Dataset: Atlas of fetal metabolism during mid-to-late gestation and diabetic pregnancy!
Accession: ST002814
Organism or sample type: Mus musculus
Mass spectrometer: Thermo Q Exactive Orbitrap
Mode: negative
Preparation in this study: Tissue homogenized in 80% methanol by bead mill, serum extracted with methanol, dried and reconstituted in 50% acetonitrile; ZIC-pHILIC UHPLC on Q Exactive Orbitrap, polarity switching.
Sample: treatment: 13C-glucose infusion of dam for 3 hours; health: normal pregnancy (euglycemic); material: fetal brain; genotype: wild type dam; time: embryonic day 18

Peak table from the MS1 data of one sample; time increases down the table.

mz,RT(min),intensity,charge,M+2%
254.990,10.56,4.1e4,-,-
336.014,10.56,3.2e4,-,-
182.979,10.56,2.6e4,-,-
273.000,10.56,2.5e4,-,-
96.971,10.56,1.4e4,-,-
260.882,10.56,1.3e4,-,-
278.026,10.56,1.2e4,-,-
78.957,10.62,1.3e5,-,-
182.976,10.62,1.8e4,-,-
293.044,10.62,1.5e4,-,-
230.962,10.62,1.5e4,-,-
421.073,10.62,1.1e4,-,-
280.033,10.62,9.2e3,-,-
191.048,10.68,7.3e4,-,-
252.958,10.68,5.5e4,-,-
602.902,10.68,3.5e4,-,-
624.885,10.68,2.7e4,-,-
190.986,10.68,2.6e4,-,-
265.466,10.68,2.3e4,-,-
522.938,10.68,2.2e4,-,-
362.049,10.68,1.6e4,-,-
220.503,10.68,1.6e4,-,-
694.045,10.68,1.5e4,-,-
473.471,10.68,1.5e4,-,-
487.975,10.68,1.2e4,-,-
264.159,10.68,7.9e3,-,-
112.010,10.74,1.7e5,-,-
294.992,10.74,1.5e5,1,-
130.021,10.74,1.4e5,-,-
402.993,10.74,1.3e5,1,-
113.014,10.74,1.1e5,-,-
176.018,10.74,8.9e4,-,-
526.907,10.74,7.0e4,1,-
131.024,10.74,5.6e4,-,-
296.999,10.74,5.4e4,1,-
520.904,10.74,4.9e4,-,-
372.969,10.74,4.5e4,-,-
463.997,10.74,4.5e4,-,-
493.943,10.74,4.2e4,2,-
293.996,10.74,3.4e4,-,-
177.021,10.74,3.3e4,-,-
290.966,10.74,2.8e4,-,-
114.017,10.74,2.6e4,-,-
214.994,10.74,2.6e4,-,-
86.031,10.74,2.5e4,-,-
214.003,10.74,2.4e4,-,-
300.949,10.74,2.4e4,-,-
217.014,10.74,2.0e4,-,-
580.935,10.74,1.9e4,-,-
463.982,10.74,1.8e4,-,-
310.966,10.74,1.7e4,-,-
246.976,10.74,1.7e4,-,-
542.886,10.74,1.6e4,-,-
273.463,10.74,1.5e4,-,-
392.901,10.74,1.0e4,-,-
191.009,10.79,9.6e4,-,-
604.067,10.79,8.3e4,1,-
190.989,10.79,7.7e4,-,-
212.988,10.79,7.6e4,-,-
230.998,10.79,6.9e4,-,-
213.000,10.79,6.9e4,-,-
191.045,10.79,6.2e4,-,-
191.025,10.79,5.7e4,-,-
606.073,10.79,3.6e4,-,-
191.030,10.79,3.0e4,-,-
607.076,10.79,2.9e4,-,-
192.996,10.79,2.8e4,-,-
193.032,10.79,2.8e4,-,-
233.005,10.79,2.7e4,-,-
191.993,10.79,2.6e4,-,-
215.007,10.79,2.5e4,-,-
234.982,10.79,2.5e4,-,-
232.002,10.79,2.4e4,-,-
191.001,10.79,2.3e4,-,-
610.087,10.79,2.2e4,-,-
213.992,10.79,2.2e4,-,-
323.027,10.79,1.9e4,-,-
310.977,10.79,1.9e4,-,-
252.980,10.79,1.8e4,-,-
182.508,10.79,1.6e4,-,-
192.092,10.79,1.6e4,-,-
548.891,10.79,1.3e4,-,-
374.975,10.79,1.3e4,-,-
180.520,10.79,1.3e4,-,-
193.008,10.79,1.1e4,-,-
297.242,10.79,1.1e4,-,-
332.959,10.79,1.1e4,-,-
156.029,10.79,1.0e4,-,-
193.036,10.79,9.6e3,-,-
332.947,10.79,8.3e3,-,-
262.056,10.85,1.2e5,1,-
366.025,10.85,9.8e4,1,-
191.088,10.85,4.8e4,-,-
192.013,10.85,2.9e4,-,-
193.055,10.85,2.9e4,-,-
192.051,10.85,2.6e4,-,-
372.045,10.85,2.3e4,-,-
191.054,10.85,2.3e4,-,-
88.010,10.85,2.0e4,-,-
170.494,10.85,1.9e4,-,-
369.035,10.85,1.7e4,-,-
183.101,10.85,1.2e4,-,-
145.085,10.85,8.4e3,-,-
248.079,10.85,8.1e3,-,-
190.982,10.90,2.8e4,-,-
244.045,10.90,2.3e4,-,-
190.946,10.90,2.3e4,-,-
169.491,10.90,2.0e4,-,-
341.997,10.96,1.8e5,1,26
205.034,10.96,1.1e5,-,-
175.023,10.96,1.0e5,-,-
360.969,10.96,9.8e4,1,25
94.991,10.96,5.5e4,-,-
404.129,10.96,5.0e4,-,-
363.979,10.96,2.5e4,-,-
458.946,10.96,2.0e4,-,-
436.964,10.96,1.8e4,-,-
169.992,10.96,1.5e4,-,-
296.171,10.96,9.9e3,-,-
480.927,10.96,9.5e3,-,-
139.013,10.96,9.2e3,-,-
251.468,11.02,1.6e5,2,-
249.144,11.02,1.1e5,-,-
503.942,11.02,8.0e4,-,-
118.950,11.02,6.5e4,-,-
128.070,11.02,5.1e4,-,-
525.017,11.02,4.6e4,-,-
264.974,11.02,4.1e4,2,-
187.144,11.02,3.1e4,-,-
366.989,11.02,2.8e4,-,-
171.999,11.02,2.5e4,-,-
184.951,11.02,1.7e4,-,-
525.923,11.02,1.7e4,-,-
252.467,11.02,1.5e4,-,-
521.954,11.02,1.3e4,-,-
550.074,11.02,1.2e4,-,-
211.105,11.02,1.1e4,-,-
360.957,11.02,1.0e4,-,-
100.002,11.02,9.3e3,-,-
189.123,11.08,3.5e4,-,-
260.474,11.08,3.0e4,-,-
180.951,11.08,2.2e4,-,-
503.958,11.08,2.2e4,-,-
338.047,11.08,2.0e4,-,-
286.067,11.08,2.0e4,-,-
300.457,11.08,1.3e4,-,-
505.944,11.08,1.1e4,-,-
313.003,11.08,1.0e4,-,-
200.002,11.08,9.5e3,-,-
304.059,11.14,1.3e5,-,-
370.019,11.14,6.2e4,-,-
182.929,11.14,3.5e4,-,-
230.528,11.14,2.7e4,-,-
328.057,11.14,2.4e4,-,-
326.059,11.14,1.6e4,-,-
252.923,11.14,1.5e4,-,-
204.032,11.14,1.0e4,-,-
404.052,11.14,8.6e3,-,-
107.049,11.14,8.3e3,-,-
422.085,11.20,8.2e4,1,-
462.065,11.20,4.1e4,-,-
183.030,11.20,2.8e4,-,-
248.022,11.20,2.3e4,-,-
251.040,11.20,1.8e4,-,-
376.098,11.20,1.4e4,-,-
189.072,11.20,1.0e4,-,-
131.081,11.25,9.5e4,-,-
161.007,11.25,2.2e4,-,-
238.909,11.25,2.0e4,-,-
464.095,11.25,1.9e4,-,-
116.981,11.25,1.5e4,-,-
253.085,11.25,1.2e4,-,-
432.124,11.31,3.6e4,-,-
286.012,11.31,3.0e4,-,-
161.992,11.31,1.6e4,-,-
184.933,11.31,1.6e4,-,-
174.916,11.31,1.5e4,-,-
198.916,11.31,1.4e4,-,-
386.032,11.31,1.1e4,-,-
220.898,11.31,1.1e4,-,-
350.039,11.31,9.5e3,-,-
94.991,11.37,6.7e4,-,-
320.976,11.37,2.6e4,-,-
235.952,11.37,2.6e4,-,-
164.894,11.37,2.2e4,-,-
260.891,11.37,1.6e4,-,-
248.079,11.37,8.1e3,-,-
330.998,11.37,8.0e3,-,-
238.869,11.43,1.9e5,-,-
237.870,11.43,1.7e5,-,-
234.871,11.43,1.7e5,-,-
239.870,11.43,1.0e5,-,-
242.871,11.43,1.0e5,-,-
236.869,11.43,9.3e4,-,-
162.892,11.43,5.5e4,-,-
136.960,11.43,4.1e4,-,-
160.891,11.43,3.7e4,-,-
159.892,11.43,3.5e4,-,-
156.893,11.43,3.1e4,-,-
318.846,11.43,2.6e4,-,-
